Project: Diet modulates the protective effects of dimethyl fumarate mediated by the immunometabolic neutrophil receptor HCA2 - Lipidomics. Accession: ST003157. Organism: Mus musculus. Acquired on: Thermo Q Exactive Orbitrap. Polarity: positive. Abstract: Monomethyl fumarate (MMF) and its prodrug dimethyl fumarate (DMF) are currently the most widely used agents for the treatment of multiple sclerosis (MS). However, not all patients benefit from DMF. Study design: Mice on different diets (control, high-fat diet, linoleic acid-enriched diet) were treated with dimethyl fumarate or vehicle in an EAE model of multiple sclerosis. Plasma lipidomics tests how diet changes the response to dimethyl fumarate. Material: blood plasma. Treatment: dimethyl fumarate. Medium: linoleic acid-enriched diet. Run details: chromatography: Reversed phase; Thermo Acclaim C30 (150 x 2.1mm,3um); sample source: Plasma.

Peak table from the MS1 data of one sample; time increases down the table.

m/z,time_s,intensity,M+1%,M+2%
2308.174,548,3.1e6,157,-
1528.123,552,1.3e7,46,26
1917.387,552,1.0e7,94,65
2295.678,552,7.1e6,-,-
1527.111,552,6.5e6,-,-
1538.608,552,5.3e6,132,-
1528.628,552,4.6e6,127,-
878.575,552,3.9e6,-,-
1928.892,552,2.5e6,-,-
1569.607,556,1.2e7,-,-
1551.620,556,1.2e7,60,-
858.597,556,1.1e7,-,-
2321.688,556,1.1e7,211,-
790.572,556,9.6e6,57,-
1556.090,556,7.4e6,205,-
2334.692,556,6.8e6,185,-
1942.899,556,6.2e6,210,-
1172.339,556,6.1e6,122,-
1929.899,556,6.0e6,200,-
1932.917,556,4.9e6,109,-
1159.827,556,4.8e6,81,-
2325.195,556,3.1e6,73,-
1948.401,556,2.7e6,-,-
1936.395,556,2.5e6,-,-
1935.899,556,2.2e6,-,-
2314.682,556,2.0e6,-,-
1566.641,559,9.5e6,56,-
1577.139,559,9.3e6,118,-
2349.714,559,9.0e6,68,32
1955.919,559,8.0e6,134,-
2348.205,559,6.7e6,193,-
2326.711,559,5.4e6,-,-
651.532,559,5.0e6,47,-
2362.212,559,4.9e6,-,-
1582.622,559,4.7e6,79,-
1933.417,559,4.5e6,119,-
2362.696,559,3.8e6,-,-
1161.848,559,3.7e6,-,-
1968.409,559,3.0e6,125,-
1669.117,559,2.1e6,-,-
1959.907,559,2.0e6,-,-
2373.711,559,1.9e6,-,-
1962.902,559,1.2e6,-,-
1550.113,563,1.2e7,102,88
1622.126,563,9.7e6,-,-
816.590,563,6.0e6,-,-
1590.649,563,4.7e6,-,-
1185.344,563,4.5e6,166,-
822.539,563,2.5e6,-,-
1981.921,563,2.5e6,-,-
854.573,566,1.2e7,-,-
717.591,566,1.0e7,-,-
846.598,566,7.1e6,-,-
1576.132,566,3.0e6,-,-
703.577,566,2.7e6,-,-
842.627,570,7.8e6,-,-
690.542,570,6.7e6,-,-
818.567,570,2.9e6,-,-
603.534,574,9.5e6,42,-
1584.174,574,7.8e6,59,-
753.671,574,7.5e6,-,-
1614.143,574,7.3e6,96,-
1549.190,574,3.7e6,-,-
1499.174,577,9.3e6,91,-
575.502,577,8.3e6,49,-
1646.120,577,6.0e6,-,-
1504.134,577,3.4e6,89,-
1602.178,581,9.9e6,-,-
1576.167,581,8.9e6,96,55
784.646,581,6.8e6,55,-
1626.180,581,4.1e6,-,-
341.304,581,3.5e6,-,-
716.557,581,2.8e6,-,-
1718.126,581,2.2e6,109,90
742.538,585,9.9e6,48,-
909.545,585,9.5e6,49,19
1550.151,585,9.0e6,115,63
1721.154,585,8.7e6,107,55
1668.194,585,7.7e6,-,-
1694.123,585,4.8e6,-,-
601.519,585,4.1e6,50,-
1670.203,585,4.1e6,-,-
1574.150,585,4.0e6,91,-
1633.120,585,3.2e6,133,-
1796.095,585,1.8e6,162,-
1580.163,588,1.3e7,78,76
1476.139,588,3.0e6,85,45
1502.150,588,2.2e6,89,-
1683.138,588,1.3e6,142,-
856.582,592,1.2e7,-,-
1604.168,592,5.6e6,100,-
774.545,592,4.8e6,-,-
1630.182,592,2.8e6,81,-
1660.142,592,2.1e6,60,-
1616.661,592,2.0e6,-,-
811.540,592,1.8e6,-,-
1667.175,592,1.8e6,-,-
1604.655,592,1.6e6,-,-
1655.138,592,1.3e6,-,-
1225.379,592,1.3e6,-,-
1647.131,595,5.1e6,96,50
1211.362,595,2.5e6,112,-
1564.120,595,2.0e6,100,-
1198.356,595,1.9e6,-,-
1670.119,595,1.8e6,-,-
714.541,595,1.3e6,-,-
880.591,599,1.3e7,51,23
1447.031,599,8.7e6,95,50
818.566,599,8.1e6,58,-
804.612,599,5.0e6,49,-
874.556,599,4.7e6,-,-
863.563,599,4.6e6,45,-
885.547,599,3.3e6,73,-
844.583,599,2.5e6,38,-
812.543,599,2.3e6,-,-
1319.012,599,1.8e6,-,-
829.616,599,1.5e6,46,-
848.556,599,1.4e6,-,-
1691.113,599,1.3e6,-,-
495.440,599,1.2e6,-,-
788.557,599,1.0e6,-,-
814.571,599,9.4e5,-,-
711.566,602,1.3e7,39,-
780.553,602,1.2e7,43,-
723.510,602,1.0e7,-,-
1469.014,602,9.5e6,94,57
570.547,602,7.5e6,40,-
1495.028,602,7.1e6,-,-
1473.046,602,5.9e6,79,-
535.433,602,4.3e6,-,-
900.570,602,3.2e6,60,-
740.558,602,3.1e6,54,-
1200.889,602,2.3e6,-,-
805.555,602,1.1e6,-,-
924.571,602,7.1e5,-,-
766.539,605,1.3e7,50,-
750.544,605,7.1e6,48,-
625.519,605,4.3e6,-,-
651.535,605,2.5e6,54,-
1458.021,605,2.2e6,-,-
1550.123,605,1.3e6,-,-
615.534,608,3.6e6,-,-
1435.033,608,2.3e6,63,-
609.524,608,1.7e6,-,-
886.631,608,1.6e6,-,-
1562.192,611,5.8e6,110,-
820.581,611,4.8e6,48,-
875.559,611,2.9e6,-,-
1526.147,611,1.7e6,-,-
1582.180,614,1.3e7,84,48
1590.650,614,5.8e6,83,67
1584.653,614,5.8e6,-,-
1600.164,614,5.5e6,96,89
784.489,614,5.3e6,51,-
1982.440,614,5.3e6,83,64
1574.150,614,5.1e6,92,87
1199.360,614,4.7e6,-,-
1579.654,614,3.5e6,92,-
2373.728,614,3.1e6,-,-
1975.941,614,3.0e6,-,-
1659.139,614,2.9e6,-,-
1192.363,614,2.4e6,98,-
823.545,614,2.2e6,-,-
1203.367,614,2.1e6,134,-
1190.858,614,2.1e6,-,-
1625.152,614,2.0e6,-,-
1604.187,618,7.3e6,98,-
1603.654,618,7.1e6,66,59
2008.948,618,5.6e6,65,-
1982.940,618,4.9e6,83,56
2008.442,618,4.8e6,98,60
2375.736,618,4.7e6,-,-
2400.740,618,4.4e6,61,-
1995.439,618,4.0e6,140,-
1534.120,618,3.2e6,100,-
2387.733,618,2.9e6,-,-
2001.449,618,2.6e6,-,-
2006.946,618,2.6e6,-,-
2000.944,618,2.5e6,-,-
1211.362,618,2.4e6,153,-
1972.948,618,1.8e6,128,-
2012.951,618,1.7e6,-,-
1187.361,618,1.5e6,-,-
2012.448,618,1.5e6,-,-
1658.137,618,1.4e6,-,-
1616.159,622,1.2e7,-,-
1640.161,622,1.2e7,140,-
1630.176,622,6.3e6,-,-
2020.950,622,3.8e6,108,83
1224.366,622,3.2e6,-,-
811.525,622,2.5e6,-,-
2022.453,622,2.3e6,135,-
2025.953,622,2.1e6,-,-
1610.659,622,1.4e6,-,-
1565.207,626,4.8e6,-,-
653.550,630,1.3e7,50,-
771.608,630,1.3e7,-,-
792.588,630,9.9e6,-,-
1598.193,630,8.4e6,-,-
1454.870,630,6.9e6,90,-
